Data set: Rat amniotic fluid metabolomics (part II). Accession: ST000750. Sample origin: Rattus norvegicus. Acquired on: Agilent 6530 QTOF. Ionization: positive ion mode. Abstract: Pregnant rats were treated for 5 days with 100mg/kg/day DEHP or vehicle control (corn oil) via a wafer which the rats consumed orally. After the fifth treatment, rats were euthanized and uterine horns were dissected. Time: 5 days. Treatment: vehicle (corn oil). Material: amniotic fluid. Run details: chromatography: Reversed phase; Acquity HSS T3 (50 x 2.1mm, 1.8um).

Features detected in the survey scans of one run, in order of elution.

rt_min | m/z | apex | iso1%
23.91 | 112.987 | 3.1e3 | -
23.91 | 382.323 | 2.7e3 | -
23.92 | 750.565 | 5.1e3 | 59
23.92 | 772.548 | 3.9e3 | 61
23.92 | 421.754 | 3.5e3 | 55
23.92 | 826.537 | 3.2e3 | 48
23.93 | 64.016 | 3.8e3 | -
23.93 | 377.266 | 2.4e3 | -
23.94 | 92.967 | 2.6e3 | -
23.94 | 290.931 | 2.3e3 | -
23.94 | 128.980 | 2.3e3 | -
23.94 | 928.745 | 4.0e3 | -
23.94 | 930.756 | 2.8e3 | 49
23.94 | 295.194 | 2.6e3 | -
23.94 | 429.366 | 2.4e3 | -
23.95 | 185.110 | 5.7e3 | -
23.95 | 336.221 | 2.2e3 | -
23.96 | 780.551 | 1.3e4 | 52
23.96 | 138.972 | 4.5e3 | -
23.96 | 155.003 | 4.5e3 | -
23.96 | 309.206 | 2.7e3 | -
23.96 | 323.229 | 2.3e3 | -
23.97 | 173.962 | 5.2e3 | -
23.97 | 445.368 | 3.8e3 | 38
23.97 | 827.705 | 3.4e3 | 54
23.97 | 161.972 | 2.6e3 | -
23.97 | 309.211 | 2.4e3 | -
23.97 | 214.984 | 2.3e3 | -
23.98 | 485.359 | 4.5e3 | 40
23.98 | 447.383 | 3.4e3 | 38
23.98 | 446.764 | 3.3e3 | 67
23.98 | 205.988 | 2.5e3 | -
23.99 | 397.754 | 6.0e3 | 55
23.99 | 558.484 | 5.5e3 | 49
23.99 | 748.570 | 5.1e3 | -
23.99 | 476.314 | 2.4e3 | -
23.99 | 378.750 | 2.2e3 | -
23.99 | 876.552 | 7.2e3 | 55
23.99 | 740.520 | 3.7e3 | -
23.99 | 846.518 | 2.4e3 | -
24.00 | 783.518 | 7.4e3 | 67
24.01 | 793.544 | 1.2e4 | 46
24.01 | 758.542 | 2.8e3 | 107
24.02 | 381.250 | 9.1e3 | 49
24.02 | 805.504 | 8.3e3 | 49
24.02 | 494.682 | 8.1e3 | 90
24.02 | 788.027 | 6.2e3 | -
24.02 | 373.262 | 6.1e3 | 41
24.02 | 741.530 | 5.1e3 | 64
24.02 | 776.574 | 4.7e3 | -
24.02 | 407.768 | 4.0e3 | -
24.02 | 782.526 | 3.2e3 | 87
24.02 | 809.524 | 2.6e3 | -
24.02 | 749.035 | 2.5e3 | 54
24.02 | 399.764 | 2.5e3 | -
24.02 | 400.257 | 2.5e3 | -
24.02 | 856.526 | 2.1e3 | -
24.03 | 401.764 | 1.3e4 | 46
24.03 | 731.534 | 1.0e4 | 87
24.03 | 732.533 | 8.4e3 | 55
24.03 | 799.531 | 6.3e3 | 43
24.03 | 777.521 | 5.7e3 | -
24.03 | 723.878 | 5.5e3 | -
24.03 | 751.532 | 4.6e3 | 87
24.03 | 744.206 | 3.8e3 | 146
24.03 | 482.033 | 3.4e3 | -
24.03 | 978.724 | 2.9e3 | 112
24.03 | 797.489 | 2.9e3 | -
24.03 | 791.028 | 2.9e3 | -
24.03 | 379.252 | 2.9e3 | 66
24.03 | 761.033 | 2.7e3 | 112
24.03 | 774.536 | 2.5e3 | 107
24.03 | 501.351 | 2.5e3 | 78
24.03 | 383.789 | 2.2e3 | -
24.04 | 795.025 | 2.7e3 | -
24.04 | 753.029 | 2.3e3 | -
24.04 | 820.528 | 2.1e3 | -
24.04 | 786.042 | 6.4e3 | 100
24.04 | 795.514 | 4.9e3 | 50
24.04 | 855.525 | 4.1e3 | -
24.04 | 422.231 | 2.3e3 | -
24.05 | 434.762 | 1.1e4 | 52
24.06 | 920.535 | 2.2e3 | 56
24.07 | 753.525 | 3.6e3 | 54
24.07 | 910.503 | 2.4e3 | 58
24.07 | 384.754 | 2.2e3 | -
24.08 | 825.578 | 2.9e3 | -
24.09 | 790.529 | 1.0e4 | 54
24.09 | 768.555 | 3.8e3 | -
24.09 | 403.753 | 3.1e3 | 63
24.09 | 724.031 | 4.1e3 | 52
24.09 | 886.510 | 2.5e3 | 70
24.09 | 774.547 | 2.4e3 | -
24.09 | 502.334 | 2.2e3 | -
24.10 | 796.508 | 1.2e4 | 52
24.10 | 381.734 | 7.0e3 | 52
24.10 | 450.299 | 4.5e3 | 27
24.10 | 437.726 | 4.0e3 | 53
24.10 | 779.035 | 3.8e3 | -
24.10 | 736.568 | 3.5e3 | -
24.10 | 424.732 | 3.4e3 | 59
24.10 | 896.534 | 2.9e3 | 61
24.10 | 775.533 | 2.6e3 | 88
24.10 | 810.485 | 2.5e3 | -
24.10 | 789.501 | 2.5e3 | -
24.10 | 809.508 | 2.3e3 | 53
24.11 | 779.534 | 6.8e3 | -
24.11 | 726.014 | 4.2e3 | -
24.11 | 354.195 | 2.7e3 | -
24.11 | 305.019 | 2.4e3 | -
24.11 | 563.236 | 2.2e3 | -
24.12 | 766.533 | 4.9e3 | 54
24.14 | 912.635 | 3.1e3 | 51
24.14 | 398.255 | 2.8e3 | -
24.14 | 391.755 | 2.3e3 | 73
24.14 | 128.977 | 2.2e3 | -
24.15 | 188.978 | 5.3e3 | -
24.15 | 929.751 | 4.1e3 | -
24.15 | 453.335 | 3.6e3 | 44
24.15 | 152.947 | 3.6e3 | -
24.15 | 272.945 | 2.7e3 | -
24.15 | 229.943 | 2.4e3 | -
24.16 | 438.347 | 9.0e3 | 30
24.16 | 367.335 | 6.5e3 | 26
24.16 | 416.364 | 6.0e3 | 35
24.16 | 185.108 | 5.3e3 | -
24.16 | 369.352 | 5.3e3 | 30
24.16 | 827.711 | 5.1e3 | -
24.16 | 167.067 | 4.8e3 | -
24.16 | 415.357 | 3.3e3 | -
24.16 | 393.263 | 2.7e3 | -
24.16 | 879.734 | 2.7e3 | -
24.16 | 305.016 | 2.4e3 | -
24.16 | 426.245 | 2.4e3 | -
24.16 | 158.996 | 2.3e3 | -
24.17 | 127.957 | 8.8e3 | -
24.17 | 485.360 | 6.9e3 | 33
24.17 | 927.740 | 5.6e3 | 65
24.17 | 445.368 | 5.0e3 | -
24.17 | 481.402 | 3.6e3 | 42
24.17 | 901.724 | 3.0e3 | 70
24.18 | 877.724 | 5.1e3 | 59
24.18 | 144.977 | 5.0e3 | -
24.18 | 827.703 | 4.7e3 | -
24.18 | 360.323 | 3.3e3 | -
24.18 | 161.971 | 2.5e3 | -
24.19 | 127.979 | 6.0e3 | -
24.19 | 156.986 | 2.6e3 | -
24.19 | 429.371 | 5.7e3 | 35
24.20 | 214.986 | 2.4e3 | -
24.21 | 450.300 | 2.5e3 | -
24.21 | 753.039 | 2.3e3 | -
24.22 | 812.498 | 1.1e4 | -
24.22 | 755.033 | 9.5e3 | -
24.22 | 394.742 | 7.1e3 | -
24.22 | 450.733 | 5.2e3 | 50
24.22 | 437.734 | 4.2e3 | 46
24.22 | 817.517 | 4.0e3 | -
24.22 | 387.752 | 3.0e3 | 45
24.22 | 445.719 | 2.2e3 | 56
24.23 | 752.025 | 5.9e3 | -
24.23 | 395.238 | 4.3e3 | -
24.23 | 760.517 | 3.5e3 | 79
24.23 | 836.486 | 3.4e3 | -
24.23 | 311.150 | 3.3e3 | -
24.23 | 779.529 | 2.8e3 | -
24.23 | 815.511 | 2.6e3 | -
24.23 | 396.240 | 2.2e3 | 50
24.24 | 738.042 | 7.4e3 | 98
24.24 | 834.487 | 5.6e3 | -
24.24 | 741.050 | 4.9e3 | 101
24.24 | 785.527 | 4.1e3 | 47
24.24 | 414.246 | 2.6e3 | -
24.24 | 772.041 | 2.3e3 | -
24.24 | 795.553 | 4.1e3 | -
24.24 | 381.256 | 3.7e3 | -
24.24 | 402.770 | 2.9e3 | -
24.24 | 424.254 | 2.5e3 | -
24.24 | 856.557 | 2.2e3 | -
24.25 | 786.516 | 3.9e3 | 67
24.25 | 402.258 | 3.0e3 | -
24.25 | 772.530 | 3.0e3 | 54
24.25 | 414.253 | 2.9e3 | 51
24.25 | 724.563 | 2.5e3 | 104
24.26 | 775.051 | 3.9e3 | 89
24.27 | 791.542 | 7.3e3 | 94
24.27 | 788.535 | 6.9e3 | 66
24.27 | 834.505 | 4.9e3 | -
24.27 | 890.518 | 4.8e3 | 69
24.27 | 764.523 | 4.5e3 | 53
24.27 | 797.519 | 3.4e3 | 81
24.27 | 898.507 | 2.7e3 | -
24.27 | 909.498 | 2.6e3 | -
24.27 | 385.168 | 2.5e3 | -
24.27 | 836.504 | 2.4e3 | -
24.27 | 910.491 | 2.4e3 | 59
24.27 | 387.255 | 2.2e3 | -
24.28 | 127.980 | 5.9e3 | -
24.28 | 825.540 | 4.0e3 | 87
24.28 | 431.749 | 3.8e3 | 59
